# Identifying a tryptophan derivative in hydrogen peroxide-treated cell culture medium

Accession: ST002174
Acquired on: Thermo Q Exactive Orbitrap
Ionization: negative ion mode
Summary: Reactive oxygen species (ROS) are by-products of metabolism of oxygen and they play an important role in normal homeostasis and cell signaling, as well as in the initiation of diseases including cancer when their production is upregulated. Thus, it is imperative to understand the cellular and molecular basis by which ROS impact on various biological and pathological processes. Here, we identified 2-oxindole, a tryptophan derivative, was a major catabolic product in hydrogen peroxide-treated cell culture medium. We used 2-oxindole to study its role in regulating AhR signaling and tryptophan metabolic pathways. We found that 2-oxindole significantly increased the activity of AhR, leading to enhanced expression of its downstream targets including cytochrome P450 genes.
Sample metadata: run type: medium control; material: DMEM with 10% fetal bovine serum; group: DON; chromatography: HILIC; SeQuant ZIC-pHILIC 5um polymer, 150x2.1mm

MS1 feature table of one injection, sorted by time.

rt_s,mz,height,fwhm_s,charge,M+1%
1472,372.8933,8.8e4,37,-,-
1472,330.8707,6.5e4,10,-,-
1472,332.8833,6.4e4,10,-,-
1472,194.6462,6.0e4,32,-,-
1472,140.9467,5.0e4,12,-,-
1472,314.9123,3.8e4,12,-,-
1474,188.8930,1.6e5,23,-,-
1474,114.9352,1.5e5,126,-,-
1474,334.7885,1.4e5,21,-,-
1474,84.0080,1.3e5,309,-,-
1474,84.9896,1.3e5,38,-,-
1474,400.7265,1.3e5,21,-,-
1474,238.9127,1.2e5,41,-,-
1474,166.9183,1.1e5,21,-,-
1474,461.7718,9.7e4,28,-,-
1474,434.8556,8.3e4,8,-,-
1474,331.8937,8.0e4,14,-,-
1474,246.8977,7.7e4,26,-,-
1474,432.8563,6.6e4,12,-,-
1474,184.9226,6.1e4,21,-,-
1474,370.8634,6.1e4,14,-,-
1474,436.8352,5.9e4,10,-,-
1474,80.0687,5.7e4,31,-,-
1474,78.2933,5.5e4,33,-,-
1474,79.6065,4.5e4,8,-,-
1477,421.3793,1.5e5,21,-,-
1477,353.8885,1.3e5,27,-,-
1477,628.5221,1.2e5,26,-,-
1477,767.4157,1.1e5,22,-,-
1477,180.9254,1.0e5,34,-,-
1477,353.5421,9.8e4,30,-,-
1477,558.3443,9.7e4,22,-,-
1477,333.8986,9.6e4,14,-,-
1477,580.3261,9.2e4,20,-,-
1477,226.2673,8.4e4,14,-,-
1477,895.3729,7.5e4,16,-,-
1477,417.8626,6.8e4,34,-,-
1477,88.3866,5.0e4,10,-,-
1477,94.9961,5.0e4,50,-,-
1479,633.2953,1.7e5,20,2,83
